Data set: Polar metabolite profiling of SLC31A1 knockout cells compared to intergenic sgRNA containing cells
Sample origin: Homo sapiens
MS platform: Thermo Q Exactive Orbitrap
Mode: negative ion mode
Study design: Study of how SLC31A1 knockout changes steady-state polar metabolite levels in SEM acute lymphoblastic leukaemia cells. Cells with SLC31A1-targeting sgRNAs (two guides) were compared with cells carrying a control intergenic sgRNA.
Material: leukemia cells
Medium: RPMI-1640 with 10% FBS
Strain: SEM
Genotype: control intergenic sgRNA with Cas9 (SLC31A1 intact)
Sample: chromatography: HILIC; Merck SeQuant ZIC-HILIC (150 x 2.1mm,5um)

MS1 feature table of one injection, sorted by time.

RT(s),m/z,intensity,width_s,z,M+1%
583,273.061,8.6e5,13,-,-
583,393.104,5.3e5,16,-,-
583,342.064,3.6e5,21,-,-
583,190.072,3.3e5,13,-,-
583,185.987,2.9e5,15,-,-
583,224.020,2.7e5,28,-,-
583,344.063,2.7e5,64,-,-
583,183.013,2.6e5,9,-,-
584,317.052,1.3e6,17,1,14
584,288.084,6.0e5,10,-,-
584,348.074,5.5e5,10,-,-
584,409.080,3.7e5,17,-,-
584,341.052,2.6e5,73,-,-
584,421.099,2.6e5,35,-,-
584,225.040,2.0e5,48,-,-
584,436.110,1.9e5,15,-,-
584,194.046,1.8e5,23,-,-
585,449.074,2.0e6,13,1,19
585,153.019,9.2e5,33,-,-
585,337.077,7.7e5,30,-,-
585,301.057,5.5e5,41,-,-
585,373.041,3.5e5,16,-,-
585,381.068,2.9e5,22,-,-
585,364.088,2.6e5,67,-,-
585,379.108,2.3e5,20,-,-
585,451.090,2.2e5,26,-,-
585,465.088,2.0e5,26,-,-
585,399.057,1.7e5,73,-,-
586,351.093,2.3e6,14,1,13
586,211.025,8.0e5,18,-,-
586,111.009,6.3e5,32,-,-
586,291.072,5.3e5,26,-,-
586,448.078,5.2e5,12,-,-
586,405.068,4.9e5,23,-,-
586,321.063,4.9e5,14,-,-
586,282.062,3.4e5,15,-,-
586,178.015,3.0e5,12,-,-
586,258.062,2.9e5,26,-,-
586,358.078,2.7e5,28,-,-
586,330.083,2.6e5,28,-,-
586,222.004,2.5e5,23,-,-
586,343.067,2.2e5,55,-,-
586,362.073,2.0e5,22,-,-
586,196.062,2.0e5,10,-,-
586,237.040,1.9e5,18,-,-
586,222.062,1.9e5,9,-,-
586,374.073,1.9e5,20,-,-
586,296.041,1.8e5,26,-,-
586,236.020,1.7e5,15,-,-
587,326.052,1.6e6,10,1,17
587,271.046,9.1e5,16,-,-
587,384.057,8.4e5,14,1,21
587,240.051,6.6e5,14,-,-
587,391.088,5.6e5,23,-,-
587,197.996,5.5e5,46,-,-
587,183.030,5.2e5,24,-,-
587,351.057,4.7e5,20,-,-
587,234.026,3.9e5,18,-,-
587,254.067,3.8e5,9,-,-
587,479.085,3.0e5,18,-,-
587,108.042,2.9e5,9,-,-
587,146.039,2.9e5,9,-,-
587,371.062,2.7e5,26,-,-
587,444.078,2.6e5,17,-,-
587,253.035,2.4e5,55,-,-
587,255.051,2.4e5,47,-,-
587,154.003,2.2e5,16,-,-
587,200.028,2.0e5,58,-,-
587,107.999,2.0e5,60,-,-
587,420.115,1.8e5,25,-,-
587,388.089,1.7e5,23,-,-
588,304.068,2.3e6,18,1,14
588,214.049,2.2e6,10,-,-
588,321.047,1.0e6,24,-,-
588,227.020,6.2e5,22,-,-
588,367.088,5.6e5,25,-,-
588,219.015,5.1e5,16,-,-
588,311.062,3.9e5,21,-,-
588,270.062,3.5e5,36,-,-
588,318.083,3.3e5,33,-,-
588,435.078,3.0e5,53,-,-
588,152.012,2.8e5,10,-,-
588,376.089,2.6e5,15,-,-
588,373.078,2.4e5,26,-,-
588,151.004,2.2e5,29,-,-
588,369.047,2.2e5,48,-,-
588,260.077,1.7e5,8,-,-
588,213.004,1.7e5,21,-,-
589,381.104,1.2e6,16,1,20
589,314.052,5.9e5,20,-,-
589,497.095,4.4e5,11,-,-
589,339.058,3.9e5,28,-,-
589,298.057,3.8e5,21,-,-
589,389.073,3.6e5,82,-,-
589,167.035,2.9e5,74,-,-
589,168.043,2.8e5,11,-,-
589,313.056,2.8e5,49,-,-
589,378.104,2.6e5,18,-,-
589,202.012,2.4e5,21,-,-
589,467.104,1.7e5,26,-,-
591,244.059,2.3e6,14,-,-
591,347.062,2.1e6,17,1,14
591,377.073,1.1e6,31,1,17
591,173.009,1.1e6,15,-,-
591,329.112,6.4e5,9,-,-
591,216.051,3.5e5,16,-,-
591,346.078,3.4e5,28,-,-
591,347.044,2.9e5,14,-,-
591,172.025,2.0e5,10,-,-
592,102.056,2.1e6,9,-,-
592,152.060,1.4e6,10,-,-
592,234.062,1.3e6,23,-,-
592,192.051,1.0e6,10,-,-
592,309.046,8.7e5,37,-,-
592,315.081,7.7e5,9,-,-
592,162.041,7.2e5,10,-,-
592,78.959,7.1e5,13,-,-
592,292.067,7.1e5,13,-,-
592,348.094,6.7e5,13,-,-
592,361.078,6.5e5,17,-,-
592,278.069,6.4e5,8,-,-
592,122.985,4.5e5,11,-,-
592,147.043,3.9e5,11,-,-
592,419.083,3.8e5,41,-,-
592,114.020,3.6e5,22,-,-
592,469.120,3.1e5,17,-,-
592,417.067,3.0e5,47,-,-
592,659.233,2.4e5,5,-,-
592,154.027,2.3e5,11,-,-
592,124.004,2.2e5,66,-,-
592,158.046,2.2e5,22,-,-
592,377.053,2.2e5,11,-,-
592,212.056,2.1e5,25,-,-
592,447.078,2.0e5,16,-,-
592,408.115,1.9e5,36,-,-
592,425.094,1.8e5,10,-,-
593,262.057,1.5e6,10,-,-
593,273.025,1.5e6,23,1,19
593,130.051,1.2e6,9,-,-
593,223.046,7.9e5,14,-,-
593,267.014,6.1e5,21,-,-
593,202.036,5.5e5,18,-,-
593,308.079,5.4e5,10,-,-
593,218.067,4.4e5,9,-,-
593,351.074,4.3e5,15,-,-
593,336.075,2.3e5,9,-,-
593,156.030,2.0e5,14,-,-
593,285.062,1.8e5,35,-,-
593,395.063,1.7e5,21,-,-
594,319.067,2.2e6,21,1,14
594,159.030,9.6e5,11,-,-
594,131.035,7.6e5,16,-,-
594,115.040,4.1e5,18,-,-
594,134.049,2.9e5,9,-,-
594,405.085,2.2e5,39,-,-
594,277.072,2.1e5,6,-,-
594,381.084,2.0e5,7,-,-
594,340.068,1.8e5,23,-,-
594,268.046,1.8e5,46,-,-
594,235.009,1.8e5,22,-,-
595,393.067,1.1e6,44,-,-
595,239.020,4.3e5,17,-,-
595,213.040,3.5e5,36,-,-
595,252.015,2.4e5,32,-,-
595,306.064,2.4e5,10,-,-
595,331.031,2.4e5,44,-,-
595,169.051,2.3e5,35,-,-
595,277.045,2.3e5,8,-,-
595,281.030,2.2e5,86,-,-
595,238.036,2.1e5,16,-,-
595,278.088,2.0e5,18,-,-
595,186.041,1.9e5,13,-,-
595,361.041,1.8e5,21,-,-
596,403.052,7.3e5,14,-,-
596,189.040,6.1e5,36,-,-
596,316.067,4.8e5,23,-,-
596,197.979,4.5e5,11,-,-
596,300.049,3.3e5,7,-,-
596,253.056,2.5e5,16,-,-
596,197.911,2.2e5,14,-,-
596,397.099,2.1e5,54,-,-
596,372.057,2.0e5,13,-,-
597,326.109,2.8e5,22,-,-
597,311.041,2.3e5,83,-,-
597,449.093,2.0e5,71,-,-
597,385.041,1.7e5,38,-,-
597,220.083,1.7e5,21,-,-
599,197.977,5.0e5,45,-,-
599,271.057,4.2e5,11,-,-
599,156.001,2.3e5,8,-,-
599,153.992,1.9e5,17,-,-
600,334.077,1.0e6,21,-,-
600,686.125,2.9e5,14,-,-
600,328.068,2.6e5,46,-,-
600,407.064,2.4e5,10,-,-
600,334.059,2.2e5,7,-,-
601,289.056,1.5e6,79,1,12
601,447.059,1.0e6,10,1,16
601,75.006,3.1e5,10,-,-
601,525.036,2.0e5,14,-,-
601,415.071,2.0e5,28,-,-
602,506.058,2.1e6,13,1,21
602,137.041,1.1e6,10,-,-
602,232.046,5.9e5,17,-,-
602,213.001,4.1e5,14,-,-
602,333.028,3.8e5,10,-,-
602,493.064,2.8e5,13,-,-
602,193.024,2.6e5,14,-,-
602,374.086,2.5e5,10,-,-
602,435.059,2.2e5,14,-,-
602,481.040,2.1e5,10,-,-
602,475.054,2.0e5,10,-,-
602,464.072,1.9e5,7,-,-
603,365.053,2.1e6,13,1,15
603,461.074,7.8e5,14,-,-
603,465.069,6.0e5,10,-,-
603,364.057,5.2e5,15,-,-
603,477.069,2.9e5,16,-,-
603,446.062,2.6e5,12,-,-
603,460.078,2.5e5,14,-,-
603,361.058,2.1e5,6,-,-
604,363.037,1.7e6,12,1,15
604,502.980,1.1e6,8,1,22
604,118.998,7.0e5,12,-,-
604,362.054,5.0e5,9,-,-
604,362.041,4.3e5,15,-,-
604,566.114,3.4e5,10,-,-
604,383.047,3.1e5,14,-,-
604,124.040,2.5e5,86,-,-
604,215.056,2.2e5,47,-,-
604,412.034,2.1e5,15,-,-
604,118.051,2.0e5,30,-,-
604,134.975,2.0e5,12,-,-
604,717.067,1.8e5,10,-,-
606,390.036,1.4e6,8,-,-
606,230.031,9.8e5,13,-,-
606,72.993,7.3e5,10,-,-
606,294.993,4.4e5,12,-,-
606,336.046,4.0e5,12,-,-
606,406.992,3.7e5,8,-,-
606,599.020,3.1e5,6,-,-
606,523.074,2.0e5,6,-,-
606,463.054,1.8e5,13,-,-
607,426.022,2.1e6,12,1,10
607,405.029,1.2e6,10,1,12
607,168.030,6.7e5,21,-,-
607,272.041,5.2e5,43,-,-
607,337.041,3.6e5,28,-,-
607,291.083,1.9e5,28,-,-
608,319.031,2.0e6,13,1,9
608,364.069,1.8e6,9,-,-
608,332.062,6.9e5,29,-,-
608,181.014,5.8e5,48,-,-
608,126.020,5.5e5,25,-,-
608,363.073,5.0e5,8,-,-
608,144.030,3.5e5,15,-,-
608,203.056,3.4e5,14,-,-
608,294.083,2.1e5,74,-,-
608,354.047,1.7e5,22,-,-
609,221.030,2.0e6,30,1,9
609,170.046,1.8e5,37,-,-
609,398.019,1.7e5,12,-,-
610,141.019,2.4e6,16,1,8
610,176.056,5.4e5,15,-,-
610,345.047,4.9e5,73,-,-
610,388.088,1.7e5,23,-,-
611,125.024,1.9e6,12,-,-
611,160.025,6.1e5,10,-,-
611,97.029,4.7e5,14,-,-
611,308.079,2.3e5,15,-,-
612,119.035,1.9e6,9,-,-
612,248.077,5.5e5,17,-,-
612,246.062,4.3e5,53,-,-
612,442.120,4.0e5,9,-,-
612,110.025,3.6e5,29,-,-
612,338.090,2.3e5,17,-,-
612,378.104,2.1e5,17,-,-
612,116.035,2.0e5,38,-,-
612,197.974,1.9e5,14,-,-
614,223.046,2.2e6,10,1,13
614,439.109,1.9e6,44,1,17
614,285.025,7.0e5,25,-,-
614,88.040,5.7e5,10,-,-
614,111.045,3.0e5,14,-,-
614,154.003,2.3e5,38,-,-
614,201.004,2.0e5,12,-,-
614,123.045,1.7e5,30,-,-
615,133.014,2.3e6,9,-,-
615,375.074,1.5e6,12,1,14
615,329.052,1.2e6,22,1,15
615,414.068,7.8e5,33,-,-
615,256.046,7.0e5,13,-,-
615,353.073,5.7e5,21,-,-
615,375.093,2.4e5,14,-,-
615,253.035,2.2e5,35,-,-
615,428.064,2.1e5,15,-,-
615,386.073,2.1e5,33,-,-
615,210.041,1.9e5,33,-,-
615,394.071,1.8e5,31,-,-
615,392.083,1.7e5,25,-,-
616,357.046,1.2e6,15,1,18
616,233.030,9.5e5,43,-,-
616,204.051,8.2e5,9,-,-
616,374.077,4.4e5,10,-,-
616,395.083,4.0e5,68,-,-
616,145.051,3.5e5,13,-,-
616,237.061,3.1e5,17,-,-
616,336.110,2.2e5,13,-,-
616,309.063,1.9e5,16,-,-
616,431.083,1.9e5,20,-,-
616,136.040,1.8e5,105,-,-
617,264.072,1.4e6,29,1,14
617,337.106,8.6e5,15,-,-
617,220.046,4.2e5,16,-,-
617,356.062,3.9e5,16,-,-
617,98.025,3.5e5,23,-,-
617,469.120,3.3e5,18,-,-
617,186.038,3.0e5,20,-,-
617,237.004,2.8e5,17,-,-
617,628.059,2.3e5,8,-,-
617,447.078,2.1e5,28,-,-
617,236.049,1.8e5,17,-,-
618,321.064,1.4e6,14,1,15
618,276.072,6.3e5,22,-,-
618,302.534,5.5e5,9,-,-
618,351.103,4.8e5,10,-,-
618,268.030,3.3e5,16,-,-
618,303.072,3.2e5,24,-,-
618,297.025,2.9e5,23,-,-
618,348.057,2.8e5,16,-,-
618,213.004,2.6e5,13,-,-
618,390.104,2.1e5,20,-,-
618,755.080,1.9e5,9,-,-
618,362.073,1.9e5,26,-,-
618,322.980,1.8e5,63,-,-
618,376.089,1.8e5,16,-,-
618,300.072,1.7e5,22,-,-
619,423.078,7.0e5,20,-,-
619,359.062,5.6e5,21,-,-
619,202.072,4.7e5,16,-,-
619,295.067,4.6e5,25,-,-
619,336.074,3.8e5,9,-,-
619,198.061,2.7e5,38,-,-
619,331.067,2.6e5,16,-,-
619,613.143,2.6e5,10,-,-
619,437.094,2.3e5,21,-,-
619,446.094,2.1e5,13,-,-
621,290.052,1.0e6,15,-,-
621,73.029,5.9e5,10,-,-
621,219.015,5.8e5,14,-,-
621,365.072,5.7e5,52,-,-
621,435.095,4.3e5,12,-,-
621,286.057,4.0e5,17,-,-
621,337.058,3.9e5,14,-,-
621,163.018,3.5e5,12,-,-
621,163.031,2.6e5,8,-,-
621,401.073,2.6e5,27,-,-
622,228.015,7.3e5,13,-,-
622,257.030,6.1e5,17,-,-
622,400.069,3.9e5,7,-,-
622,163.032,3.3e5,9,-,-
622,284.041,2.3e5,48,-,-
622,406.099,1.7e5,16,-,-
623,291.053,4.0e5,14,-,-
623,189.004,1.8e5,8,-,-
624,217.035,2.0e6,25,1,9
624,287.041,1.2e6,27,-,-
624,269.030,4.7e5,30,-,-
624,225.040,4.0e5,16,-,-
624,185.046,3.6e5,63,-,-
624,279.072,2.1e5,20,-,-
624,210.005,1.7e5,8,-,-
624,238.036,1.7e5,28,-,-
625,363.057,1.2e6,13,1,15
625,316.067,1.2e6,10,1,19
625,280.067,1.1e6,10,-,-
625,252.072,1.1e6,15,-,-
625,250.057,9.0e5,24,-,-
625,291.072,5.4e5,10,-,-
625,197.996,5.3e5,32,-,-
625,307.031,4.4e5,22,-,-
625,197.913,2.8e5,29,-,-
625,154.003,2.3e5,50,-,-
625,218.031,2.2e5,33,-,-
625,209.030,2.2e5,14,-,-
625,453.088,2.0e5,28,-,-
625,339.036,1.8e5,27,-,-
625,240.015,1.8e5,17,-,-
626,263.041,1.6e6,27,1,12
626,197.977,4.9e5,18,-,-
626,206.067,2.1e5,25,-,-
627,189.040,8.2e5,14,-,-
627,341.073,8.0e5,24,-,-
627,193.014,6.2e5,10,-,-
627,113.024,5.8e5,17,-,-
627,447.058,2.2e5,7,-,-
627,154.947,1.9e5,15,-,-
629,173.009,1.7e6,10,-,-
629,458.902,8.2e5,88,-,-
629,111.009,6.5e5,13,-,-
